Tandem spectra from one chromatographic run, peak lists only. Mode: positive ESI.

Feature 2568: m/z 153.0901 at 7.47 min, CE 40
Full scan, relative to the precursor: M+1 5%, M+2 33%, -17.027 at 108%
strong [>20%]: m/z 59.0606

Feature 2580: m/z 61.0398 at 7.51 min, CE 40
strong [>20%]: m/z 61.0478 61.0397 61.0285

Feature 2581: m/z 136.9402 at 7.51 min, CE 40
strong [>20%]: m/z 133.1718 62.9817

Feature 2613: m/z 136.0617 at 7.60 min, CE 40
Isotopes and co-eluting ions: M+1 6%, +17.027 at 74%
strong [>20%]: m/z 136.0617
weak [<20%]: m/z 119.0349

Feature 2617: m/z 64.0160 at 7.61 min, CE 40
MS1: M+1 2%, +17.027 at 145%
strong [>20%]: m/z 59.9933 58.7656

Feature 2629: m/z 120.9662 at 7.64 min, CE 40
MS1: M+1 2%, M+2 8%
strong [>20%]: m/z 88.0684 75.0632 61.0068 54.9207

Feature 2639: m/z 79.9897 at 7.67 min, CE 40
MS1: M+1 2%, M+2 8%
strong [>20%]: m/z 63.6720 54.9487

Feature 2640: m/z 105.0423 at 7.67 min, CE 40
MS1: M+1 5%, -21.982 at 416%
strong [>20%]: m/z 75.3797 64.0158

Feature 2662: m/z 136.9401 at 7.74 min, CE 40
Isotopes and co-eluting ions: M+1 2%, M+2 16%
strong [>20%]: m/z 133.6678 113.4691 105.3589 104.6239 66.3123 64.9327

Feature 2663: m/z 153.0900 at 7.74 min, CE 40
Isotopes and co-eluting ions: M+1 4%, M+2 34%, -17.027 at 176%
strong [>20%]: m/z 59.0606
weak [<20%]: m/z 78.9556

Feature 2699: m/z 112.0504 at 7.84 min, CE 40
strong [>20%]: m/z 112.0505
weak [<20%]: m/z 95.0239

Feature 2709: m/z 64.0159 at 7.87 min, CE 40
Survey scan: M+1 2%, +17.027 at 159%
strong [>20%]: m/z 62.0553 61.6447 60.2080 58.9767 58.6764 58.6338 57.9620 57.9043 57.5339 57.4150 56.3227 55.9835 55.8111 55.2382 54.1707 54.1334 54.0819 54.0429 53.1458 52.5969

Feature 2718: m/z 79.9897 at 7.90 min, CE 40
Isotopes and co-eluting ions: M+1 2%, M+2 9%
strong [>20%]: m/z 72.9800 63.3714 62.1463

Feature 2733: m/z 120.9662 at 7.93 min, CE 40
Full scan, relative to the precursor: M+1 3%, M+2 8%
strong [>20%]: m/z 114.3150 113.9668 93.8456 77.6027 75.0634 60.1931 57.4583 56.3415

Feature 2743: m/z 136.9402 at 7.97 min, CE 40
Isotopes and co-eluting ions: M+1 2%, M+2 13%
strong [>20%]: m/z 110.4035 108.0013 104.3873 101.2402 100.5174 66.1138 63.2778 61.4851

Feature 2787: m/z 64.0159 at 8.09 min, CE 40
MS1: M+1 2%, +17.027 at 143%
strong [>20%]: m/z 56.9880 50.4926

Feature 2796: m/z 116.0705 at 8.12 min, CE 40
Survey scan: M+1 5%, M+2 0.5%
strong [>20%]: m/z 116.0705 70.0652

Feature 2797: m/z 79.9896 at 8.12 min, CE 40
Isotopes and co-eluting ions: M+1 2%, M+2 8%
strong [>20%]: m/z 78.1031 58.3144

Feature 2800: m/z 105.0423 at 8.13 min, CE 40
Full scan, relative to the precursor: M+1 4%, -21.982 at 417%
strong [>20%]: m/z 99.2028 76.3221 64.0157 62.7738 52.8938

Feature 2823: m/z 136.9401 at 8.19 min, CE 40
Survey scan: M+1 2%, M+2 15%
strong [>20%]: m/z 113.0173 57.9379

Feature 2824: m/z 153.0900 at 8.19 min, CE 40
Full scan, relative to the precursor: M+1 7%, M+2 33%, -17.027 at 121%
strong [>20%]: m/z 59.0606

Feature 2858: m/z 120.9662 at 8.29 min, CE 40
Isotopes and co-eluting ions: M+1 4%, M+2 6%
strong [>20%]: m/z 109.8766 53.8680

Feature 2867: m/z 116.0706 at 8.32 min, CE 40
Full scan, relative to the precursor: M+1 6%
strong [>20%]: m/z 116.0705 70.0651

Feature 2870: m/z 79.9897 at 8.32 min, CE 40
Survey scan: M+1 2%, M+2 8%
strong [>20%]: m/z 65.0517 64.3173 62.3180 51.3852

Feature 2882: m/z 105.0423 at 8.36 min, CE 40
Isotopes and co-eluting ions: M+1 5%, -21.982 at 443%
strong [>20%]: m/z 77.9229 64.0160 59.4613

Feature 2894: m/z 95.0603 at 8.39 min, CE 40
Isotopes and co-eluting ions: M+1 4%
strong [>20%]: m/z 95.0602 54.0341
weak [<20%]: m/z 86.4316 56.0962 54.1685 53.5310 50.3784

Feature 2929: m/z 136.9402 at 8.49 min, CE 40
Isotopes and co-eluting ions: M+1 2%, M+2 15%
strong [>20%]: m/z 129.9234 91.0791

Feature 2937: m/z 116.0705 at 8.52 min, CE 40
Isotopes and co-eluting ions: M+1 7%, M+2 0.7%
strong [>20%]: m/z 116.0706 70.0652

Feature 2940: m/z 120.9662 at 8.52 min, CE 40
strong [>20%]: m/z 76.4018 56.8497 54.4558

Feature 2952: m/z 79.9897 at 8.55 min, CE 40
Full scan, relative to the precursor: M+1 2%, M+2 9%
strong [>20%]: m/z 75.5176 57.2315 52.3190 50.4928

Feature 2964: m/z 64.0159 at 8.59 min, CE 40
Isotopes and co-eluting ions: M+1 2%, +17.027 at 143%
strong [>20%]: m/z 51.4881

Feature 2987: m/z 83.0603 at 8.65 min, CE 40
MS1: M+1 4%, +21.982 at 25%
strong [>20%]: m/z 65.4749 56.0499
weak [<20%]: m/z 66.4918 64.6068 61.1153 57.7360 57.3380 57.3348 56.8367

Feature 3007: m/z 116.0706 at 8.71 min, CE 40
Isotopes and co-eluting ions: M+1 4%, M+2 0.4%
strong [>20%]: m/z 116.0706 70.0652

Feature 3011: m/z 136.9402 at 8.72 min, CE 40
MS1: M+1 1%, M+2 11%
strong [>20%]: m/z 121.9961 53.0393

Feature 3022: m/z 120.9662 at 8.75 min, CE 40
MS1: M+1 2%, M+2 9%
strong [>20%]: m/z 105.5843 102.7157 70.5594 67.3088 54.9353

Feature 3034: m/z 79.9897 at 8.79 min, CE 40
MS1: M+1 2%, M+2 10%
strong [>20%]: m/z 66.9315 55.2379

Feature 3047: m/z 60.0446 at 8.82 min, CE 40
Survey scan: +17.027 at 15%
strong [>20%]: m/z 58.1829 57.3179

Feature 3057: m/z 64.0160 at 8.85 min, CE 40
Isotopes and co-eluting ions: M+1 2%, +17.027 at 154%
strong [>20%]: m/z 62.0291 61.9439 61.9093 61.5656 61.3297 61.3018 59.0785 58.4802 58.1429 57.7033 57.5988 56.5138 55.8357 54.1101 52.2169 50.5836 50.1536

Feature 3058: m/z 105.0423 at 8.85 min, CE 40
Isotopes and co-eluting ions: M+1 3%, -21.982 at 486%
strong [>20%]: m/z 64.0159 55.4906

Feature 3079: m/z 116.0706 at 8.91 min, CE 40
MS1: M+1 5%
strong [>20%]: m/z 116.0705 70.0652

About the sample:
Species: Homo sapiens
Mass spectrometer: Thermo Q Exactive Plus Orbitrap
Clinical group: glioblastoma
Material: tumor-infiltrating myeloid cells
Sample: chromatography: HILIC; Water''s Xbridge amide (100 x 3mm, 3.5 um); treatment: Tumor
Title: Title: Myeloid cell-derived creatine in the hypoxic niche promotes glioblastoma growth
